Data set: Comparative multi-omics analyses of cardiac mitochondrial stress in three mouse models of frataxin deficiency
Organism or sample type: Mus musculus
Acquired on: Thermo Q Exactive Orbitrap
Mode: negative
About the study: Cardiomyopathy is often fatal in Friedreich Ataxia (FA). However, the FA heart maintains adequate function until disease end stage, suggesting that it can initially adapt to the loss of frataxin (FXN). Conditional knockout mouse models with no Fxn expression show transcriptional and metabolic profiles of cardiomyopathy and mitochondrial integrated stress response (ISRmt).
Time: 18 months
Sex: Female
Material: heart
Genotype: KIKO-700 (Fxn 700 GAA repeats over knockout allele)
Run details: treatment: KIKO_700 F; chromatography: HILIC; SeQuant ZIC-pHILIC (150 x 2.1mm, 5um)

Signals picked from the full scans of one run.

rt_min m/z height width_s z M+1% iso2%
13.56 299.006 1.4e4 16 - - -
13.56 117.929 1.4e4 11 - - -
13.58 165.019 1.1e5 23 - - -
13.58 148.040 2.5e4 294 - - -
13.58 238.003 2.1e4 17 - - -
13.58 129.970 1.4e4 46 - - -
13.60 181.947 2.2e4 23 - - -
13.60 164.994 1.5e4 62 - - -
13.60 136.991 1.3e4 26 - - -
13.60 318.094 1.3e4 8 - - -
13.62 306.940 5.2e4 15 - - -
13.62 98.966 3.4e4 86 - - -
13.62 128.030 2.6e4 47 - - -
13.62 564.063 2.1e4 13 - - -
13.62 143.021 1.7e4 62 - - -
13.62 422.026 1.7e4 8 - - -
13.62 304.991 1.6e4 9 - - -
13.62 327.114 1.5e4 33 - - -
13.62 153.056 1.5e4 25 - - -
13.62 100.012 1.4e4 66 - - -
13.65 423.022 8.4e4 11 1 13 -
13.65 150.001 3.2e4 19 - - -
13.65 116.043 1.9e4 239 - - -
13.65 156.001 1.8e4 285 - - -
13.65 117.024 1.8e4 20 - - -
13.65 348.955 1.7e4 9 - - -
13.65 415.036 1.7e4 9 - - -
13.65 109.008 1.5e4 21 - - -
13.65 128.072 1.5e4 50 - - -
13.65 137.044 1.4e4 44 - - -
13.67 338.066 8.6e4 22 - - -
13.67 128.040 2.8e4 95 - - -
13.67 209.019 2.6e4 21 - - -
13.67 233.030 2.2e4 182 - - -
13.67 260.963 1.5e4 20 - - -
13.67 221.984 1.3e4 15 - - -
13.69 228.996 5.0e4 13 - - -
13.69 288.084 4.4e4 22 - - -
13.69 326.973 4.3e4 15 - - -
13.69 154.928 3.8e4 30 - - -
13.69 135.025 2.6e4 25 - - -
13.69 135.026 2.4e4 17 - - -
13.69 238.910 2.2e4 29 - - -
13.69 485.097 2.2e4 15 - - -
13.69 243.062 2.2e4 20 - - -
13.71 261.073 3.5e4 12 - - -
13.73 152.986 1.2e5 18 - - -
13.73 208.018 1.0e5 21 - - -
13.73 392.077 1.4e4 9 - - -
13.73 192.103 1.4e4 32 - - -
13.76 286.033 2.8e4 26 - - -
13.78 272.000 2.2e4 14 - - -
13.78 263.475 1.8e4 42 - - -
13.78 105.038 1.5e4 28 - - -
13.78 185.045 1.5e4 52 - - -
13.78 127.998 1.3e4 24 - - -
13.80 150.001 3.4e4 21 - - -
13.80 119.039 1.9e4 250 - - -
13.80 484.028 1.4e4 10 - - -
13.80 89.028 1.3e4 33 - - -
13.82 306.067 1.4e5 14 2 31 -
13.82 282.029 7.2e4 16 - - -
13.82 655.109 4.6e4 14 - - -
13.82 185.057 1.6e4 28 - - -
13.82 125.900 1.6e4 6 - - -
13.82 747.070 1.4e4 12 - - -
13.82 172.025 1.3e4 34 - - -
13.84 731.103 1.0e5 16 1 33 -
13.84 753.084 5.1e4 16 1 31 -
13.84 829.080 3.6e4 17 1 37 -
13.84 851.060 2.6e4 16 - - -
13.84 807.097 1.6e4 13 - - -
13.84 219.051 1.4e4 32 - - -
13.86 154.026 3.6e4 145 - - -
13.86 229.046 2.1e4 10 - - -
13.86 196.025 1.3e4 37 - - -
13.88 505.988 6.5e4 48 - - -
13.88 247.057 4.5e4 13 - - -
13.88 152.002 4.4e4 16 - - -
13.88 247.166 2.3e4 24 - - -
13.88 649.093 1.9e4 13 - - -
13.88 181.025 1.9e4 313 - - -
13.88 205.025 1.4e4 51 - - -
13.88 119.031 1.4e4 33 - - -
13.91 195.992 1.4e5 17 - - -
13.91 190.036 5.2e4 13 - - -
13.91 677.090 1.6e4 13 - - -
13.91 177.055 1.3e4 12 - - -
13.91 186.041 1.3e4 8 - - -
13.93 165.040 6.8e4 28 - - -
13.93 769.051 1.3e4 7 - - -
13.97 554.123 2.3e4 13 - - -
13.97 168.005 2.2e4 73 - - -
13.97 130.014 1.8e4 233 - - -
13.97 109.008 1.3e4 11 - - -
13.99 209.030 1.5e5 29 1 9 -
13.99 300.541 1.9e4 15 - - -
13.99 181.014 1.6e4 27 - - -
14.02 118.998 5.6e4 21 - - -
14.02 192.030 2.3e4 287 - - -
14.02 133.041 2.2e4 247 - - -
14.02 602.091 2.0e4 11 - - -
14.02 149.009 1.6e4 13 - - -
14.02 117.015 1.5e4 12 - - -
14.02 173.009 1.4e4 69 - - -
14.04 154.975 1.0e5 19 - - -
14.04 184.985 8.0e4 23 - - -
14.04 236.023 5.5e4 13 - - -
14.04 238.981 2.3e4 70 - - -
14.04 292.915 1.7e4 32 - - -
14.04 308.057 1.4e4 25 - - -
14.06 235.046 1.6e4 17 - - -
14.06 401.060 1.3e4 11 - - -
14.06 410.880 1.3e4 15 - - -
14.08 254.959 4.1e4 95 - - -
14.08 313.004 3.7e4 28 - - -
14.11 303.083 4.5e4 15 - - -
14.11 125.900 1.4e4 20 - - -
14.13 588.074 3.7e4 15 - - -
14.13 275.088 1.5e4 8 - - -
14.13 238.910 1.5e4 25 - - -
14.13 197.045 1.4e4 23 - - -
14.13 127.076 1.3e4 28 - - -
14.13 156.925 1.2e4 21 - - -
14.15 687.050 1.2e5 17 1 19 -
14.15 260.976 6.8e4 39 - - -
14.15 274.872 2.6e4 30 - - -
14.15 112.988 1.8e4 9 - - -
14.15 118.969 1.5e4 26 - - -
14.15 112.012 1.3e4 56 - - -
14.17 709.032 2.8e4 17 - - -
14.20 785.026 2.7e4 16 - - -
14.20 807.008 2.4e4 13 - - -
14.20 276.940 1.6e4 24 - - -
14.20 73.899 1.4e4 9 - - -
14.20 260.964 1.4e4 23 - - -
14.22 261.073 4.7e4 13 - - -
14.22 170.997 2.2e4 72 - - -
14.22 763.045 2.0e4 13 - - -
14.24 189.124 4.0e4 22 - - -
14.24 217.980 2.6e4 12 - - -
14.24 149.989 2.0e4 15 - - -
14.26 388.993 2.5e4 13 - - -
14.26 136.007 2.4e4 17 - - -
14.26 330.060 1.6e4 12 - - -
14.28 387.045 6.6e4 13 - - -
14.28 282.957 3.2e4 29 - - -
14.28 136.015 1.3e4 27 - - -
14.28 109.008 1.2e4 20 - - -
14.31 311.049 3.5e4 12 - - -
14.31 272.883 2.6e4 31 - - -
14.31 117.024 1.4e4 21 - - -
14.33 247.057 8.6e4 13 - - -
14.33 143.054 1.5e4 34 - - -
14.35 395.088 5.2e4 16 - - -
14.35 150.001 3.0e4 16 - - -
14.35 195.906 2.7e4 35 - - -
14.35 327.114 1.4e4 42 - - -
14.35 132.057 1.4e4 12 - - -
14.37 210.972 3.8e4 13 - - -
14.37 139.040 3.3e4 295 - - -
14.37 229.046 2.4e4 12 - - -
14.37 96.987 2.0e4 336 - - -
14.37 181.009 1.9e4 57 - - -
14.37 208.947 1.8e4 8 - - -
14.37 128.018 1.8e4 255 - - -
14.37 173.118 1.4e4 13 - - -
14.40 288.950 2.0e4 12 - - -
14.40 546.074 1.9e4 13 - - -
14.40 354.061 1.8e4 24 - - -
14.42 128.030 2.9e4 65 - - -
14.42 177.032 2.7e4 172 - - -
14.42 186.965 2.4e4 12 - - -
14.42 132.995 1.9e4 12 - - -
14.42 117.015 1.7e4 46 - - -
14.42 157.033 1.3e4 11 - - -
14.44 208.937 2.8e4 9 - - -
14.44 128.031 2.3e4 15 - - -
14.44 110.044 1.5e4 82 - - -
14.44 171.030 1.3e4 25 - - -
14.46 166.975 4.6e4 16 - - -
14.46 182.509 3.6e4 11 - - -
14.46 314.896 3.1e4 26 - - -
14.46 304.982 2.2e4 13 - - -
14.46 118.005 1.6e4 32 - - -
14.46 117.023 1.3e4 8 - - -
14.49 371.538 1.5e5 17 - - -
14.49 216.919 1.4e5 21 - - -
14.49 366.026 9.5e4 15 - - -
14.49 314.886 2.1e4 19 - - -
14.49 146.013 1.9e4 245 - - -
14.49 218.914 1.3e4 13 - - -
14.49 118.030 1.3e4 48 - - -
14.49 205.072 1.3e4 26 - - -
14.51 744.083 3.6e4 20 - - -
14.51 218.905 3.5e4 16 - - -
14.51 254.949 2.7e4 16 - - -
14.51 254.904 2.6e4 19 - - -
14.51 168.041 1.3e4 47 - - -
14.53 196.885 1.1e5 16 - - -
